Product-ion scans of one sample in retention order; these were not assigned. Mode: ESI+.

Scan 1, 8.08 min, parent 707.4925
184.072 24
707.493 100

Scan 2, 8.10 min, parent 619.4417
289.942 3
291.940 3
331.953 7
351.958 5
393.971 15
413.978 10
415.972 10
455.989 13
457.986 4
475.995 13
477.990 30
478.980 3
540.008 72
541.010 6
558.018 24
619.440 100

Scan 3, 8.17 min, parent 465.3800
133.086 100

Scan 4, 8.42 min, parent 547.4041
293.178 19
311.189 100
312.192 15
313.195 4
329.200 80
330.202 17

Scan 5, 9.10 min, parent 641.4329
641.348 6
641.438 100

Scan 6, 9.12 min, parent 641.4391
640.423 4
641.365 5
641.434 100
641.936 63

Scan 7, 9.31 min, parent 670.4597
184.079 5
622.036 3
667.404 4
668.408 4
670.457 100

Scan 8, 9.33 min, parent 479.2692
479.270 100

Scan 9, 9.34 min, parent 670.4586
184.073 2
622.025 2
667.404 9
668.399 4
670.457 100

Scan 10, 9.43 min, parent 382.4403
158.192 5
382.441 100

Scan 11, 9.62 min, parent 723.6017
135.116 4
184.073 29
185.080 4
265.254 5
305.280 6
339.290 92
390.279 12
587.545 14
681.490 6
723.603 100

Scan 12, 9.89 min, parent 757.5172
184.073 100
577.524 8
755.458 6
757.519 51

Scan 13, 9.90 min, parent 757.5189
184.073 100
185.077 5
577.517 9
755.461 5
757.520 68

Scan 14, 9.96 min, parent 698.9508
121.099 4
135.120 6
184.073 84
294.318 6
307.298 4
311.258 59
312.264 12
313.273 12
339.290 28
390.280 5
392.292 8
514.458 4
561.523 8
675.451 9
675.943 4
698.953 100

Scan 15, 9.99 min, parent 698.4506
184.073 100
311.258 18
313.270 4
339.289 13
561.524 4
698.453 81

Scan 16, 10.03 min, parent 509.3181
507.335 10
509.318 100

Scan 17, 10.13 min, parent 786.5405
184.074 100
185.076 6
603.535 15
604.541 6
786.541 52

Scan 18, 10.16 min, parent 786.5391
184.073 100
185.076 5
603.535 13
604.539 6
786.540 53

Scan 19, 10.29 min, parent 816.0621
184.073 88
185.074 6
679.570 4
814.543 5
816.064 100

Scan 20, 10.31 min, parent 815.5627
184.073 56
185.076 3
815.561 100

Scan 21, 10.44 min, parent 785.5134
184.073 100
603.538 14
604.536 5
785.515 64

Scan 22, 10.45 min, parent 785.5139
184.073 100
185.075 4
603.536 10
785.514 89

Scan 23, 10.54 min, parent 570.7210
570.049 7
570.378 7
570.717 100
570.994 5
571.049 59

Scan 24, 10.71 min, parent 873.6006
115.077 1
117.089 2
184.074 14
185.077 2
215.145 1
233.168 1
505.332 2
621.421 1
679.463 1
737.502 2
870.701 1
871.596 1
871.712 1
873.603 100

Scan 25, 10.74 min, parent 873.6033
157.102 1
175.132 1
184.073 9
185.075 1
206.140 1
233.178 1
389.243 1
447.296 2
505.330 1
563.374 3
621.409 1
679.466 1
737.501 1
795.557 1
853.583 1
870.679 1
871.634 1
873.600 100

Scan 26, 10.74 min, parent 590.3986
310.315 4
389.241 5
563.388 4
587.549 9
588.552 4
590.397 100

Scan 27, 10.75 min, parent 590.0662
587.551 6
588.548 3
590.065 100

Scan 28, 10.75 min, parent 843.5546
87.046 2
99.080 1
157.122 1
184.071 8
190.898 1
200.121 2
305.974 1
319.206 1
417.242 1
475.287 2
533.317 1
591.377 2
649.414 1
650.423 1
707.460 1
782.574 2
821.057 2
841.603 2
843.555 100

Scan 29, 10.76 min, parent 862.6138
117.090 22
157.105 10
157.119 10
175.133 23
184.073 100
186.124 19
215.143 10
233.174 14
244.164 11
389.252 20
447.296 28
505.338 24
563.380 26
564.374 11
621.413 20
679.462 14
737.510 24
795.544 12
853.578 13
858.578 14
859.081 38
859.579 14

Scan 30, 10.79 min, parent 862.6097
115.076 11
117.090 24
157.119 12
175.132 23
184.073 100
186.122 10
215.143 14
389.251 24
447.294 15
448.295 9
505.338 18
563.379 18
621.421 21
622.421 10
679.466 17
737.500 17
795.541 13
858.579 14
859.086 25
859.587 24
860.080 14
860.612 11

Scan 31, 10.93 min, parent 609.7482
297.293 2
310.313 5
311.257 3
339.289 5
563.550 3
564.555 3
575.510 4
607.522 5
609.747 100

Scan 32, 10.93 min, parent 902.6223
117.091 1
175.133 2
184.073 3
447.297 2
505.337 2
563.384 2
564.386 2
795.550 2
815.046 2
816.557 1
873.080 3
902.623 100

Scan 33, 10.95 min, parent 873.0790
87.043 1
157.124 1
184.073 4
200.114 1
206.139 1
359.207 1
417.245 1
475.288 1
533.334 1
591.380 2
649.422 1
650.416 1
651.413 1
707.448 1
765.497 2
766.504 1
823.549 1
849.578 1
850.585 1
870.591 1
870.698 1
873.080 100

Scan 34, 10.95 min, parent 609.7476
310.314 3
339.295 2
389.250 2
438.286 2
438.796 2
447.294 2
563.377 2
575.497 4
607.544 2
609.747 100

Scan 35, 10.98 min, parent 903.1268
99.083 1
175.134 1
184.072 2
273.188 1
447.301 1
463.504 1
506.348 1
563.377 1
621.423 1
679.465 2
795.559 1
853.566 1
873.071 1
901.505 1
901.612 6
903.126 100

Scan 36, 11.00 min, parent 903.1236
184.072 2
505.341 1
563.375 2
621.412 2
679.461 1
737.488 1
901.604 4
903.125 100

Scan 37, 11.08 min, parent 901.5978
184.073 3
475.275 1
533.325 2
591.371 4
592.382 1
649.412 2
707.443 2
765.497 2
823.563 2
879.098 2
899.114 2
899.622 2
901.597 100

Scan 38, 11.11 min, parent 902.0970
87.047 2
157.125 1
177.119 1
184.077 1
200.123 1
417.244 2
475.284 2
533.330 1
591.366 2
592.378 1
649.417 2
650.421 1
734.569 1
765.499 1
766.498 2
823.543 1
878.593 1
879.100 1
881.590 1
899.114 1
899.628 2
902.099 100

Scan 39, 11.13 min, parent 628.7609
117.094 3
389.243 2
401.129 3
409.268 2
513.261 2
625.312 3
625.371 3
628.759 100

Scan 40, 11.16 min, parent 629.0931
389.253 2
438.291 2
438.791 2
447.295 3
467.310 2
563.382 1
585.532 1
626.409 2
627.381 1
629.094 100

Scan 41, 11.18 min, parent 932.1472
184.071 6
186.120 2
447.305 2
621.425 2
760.591 4
761.589 3
844.557 2
902.102 2
930.621 7
932.146 100

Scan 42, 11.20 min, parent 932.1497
157.123 2
184.075 4
233.173 1
244.165 2
305.983 1
505.347 2
563.380 1
760.583 3
761.585 1
853.584 1
930.622 10
932.148 100

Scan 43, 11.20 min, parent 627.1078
117.091 9
331.212 7
389.250 7
438.286 13
438.786 9
447.295 14
542.007 15
563.385 9
621.417 9
622.432 7
623.037 8
623.385 11
624.035 100
624.383 31
625.040 7
625.302 12
625.388 17

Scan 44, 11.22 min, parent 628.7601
117.090 1
351.225 1
371.744 1
389.252 1
409.274 1
430.731 1
438.285 1
447.291 1
563.379 1
585.538 1
612.413 1
621.431 1
625.317 1
625.383 1
628.759 100

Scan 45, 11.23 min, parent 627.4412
389.251 22
409.266 18
438.294 39
447.293 23
467.316 21
505.335 27
621.421 16
624.033 100
624.333 13
624.382 57
625.045 17
625.318 37
625.393 28

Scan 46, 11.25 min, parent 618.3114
315.057 11
317.052 4
333.067 97
334.069 12
335.066 33
336.075 4
393.969 10
413.977 7
415.970 5
455.987 10
457.983 4
475.995 8
477.987 16
521.224 100
522.228 35
523.225 48
524.229 11
540.006 43
558.016 18
577.285 9
578.291 4

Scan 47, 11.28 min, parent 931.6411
99.081 1
157.125 1
184.072 5
417.252 1
475.285 3
505.346 1
533.333 1
591.369 2
592.370 1
649.408 1
679.459 1
707.454 2
760.588 1
761.605 2
782.569 1
823.541 1
907.634 1
908.126 1
928.154 1
928.654 1
929.138 1
931.630 100

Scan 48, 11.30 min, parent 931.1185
99.080 1
184.072 3
200.121 1
229.142 1
305.982 1
417.252 1
475.284 1
533.328 1
591.378 2
649.416 1
650.415 1
707.462 1
760.587 1
765.502 1
782.576 1
823.540 2
881.576 1
907.619 1
908.117 1
928.643 2
929.141 2
931.120 100

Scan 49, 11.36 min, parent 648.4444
264.267 4
648.443 100

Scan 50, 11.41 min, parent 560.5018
515.311 5
560.505 100

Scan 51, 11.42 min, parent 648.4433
186.121 1
264.267 1
380.244 1
389.256 1
409.270 1
438.283 1
447.289 1
467.311 1
505.344 1
563.375 1
621.427 1
648.443 100

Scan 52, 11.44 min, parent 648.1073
264.266 2
282.284 1
351.225 1
380.244 2
389.253 1
409.265 1
438.295 1
447.289 2
467.321 1
496.328 1
496.829 1
505.334 1
525.363 1
563.378 1
591.364 1
621.423 1
632.093 1
632.418 1
632.681 1
648.106 100

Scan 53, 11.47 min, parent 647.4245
264.267 4
265.277 3
313.201 3
389.258 3
409.260 3
438.789 2
447.298 3
467.303 2
505.327 3
525.344 2
533.330 2
563.373 4
587.464 2
621.413 4
632.085 3
632.422 5
632.756 3
645.132 2
645.531 2
647.424 100

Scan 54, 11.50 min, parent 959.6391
200.127 2
649.420 2
650.413 2
707.447 1
823.536 2
881.577 1
957.163 3
957.653 2
959.638 100

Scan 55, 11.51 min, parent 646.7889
87.045 22
99.082 27
157.102 36
264.270 52
302.199 23
331.219 22
371.243 23
389.255 27
438.286 43
447.299 41
467.311 31
467.815 29
496.338 23
505.333 33
563.380 28
591.370 38
622.426 23
632.086 55
632.424 100
632.641 22
632.753 29

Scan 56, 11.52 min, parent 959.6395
99.081 2
157.121 2
417.237 2
447.287 2
505.335 2
533.328 2
591.370 3
649.419 2
707.457 2
823.544 2
957.662 2
959.640 100

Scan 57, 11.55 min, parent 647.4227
203.131 3
264.270 3
282.282 3
409.263 3
438.284 3
447.300 3
467.316 3
505.341 4
632.090 9
632.417 3
632.632 3
632.756 5
643.124 3
647.425 100

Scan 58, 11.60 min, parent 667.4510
510.562 5
648.097 3
664.432 3
667.451 100

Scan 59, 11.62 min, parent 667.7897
356.223 2
438.291 3
510.577 4
648.773 2
651.769 3
667.789 100

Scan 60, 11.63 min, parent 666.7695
423.264 5
467.313 4
510.563 10
511.561 7
666.773 100

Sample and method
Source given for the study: food metagenome
Acquired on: maXis
Run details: setting: solid material, frozen; extract: ethanol-water (19:1); method: C18 reverse phase UHPLC, ESI positive, Bruker maXis impact HD; material: Beef_steaks_and_meat_raw
Data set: GFOP - Food - Beverage - Data set 1
MassIVE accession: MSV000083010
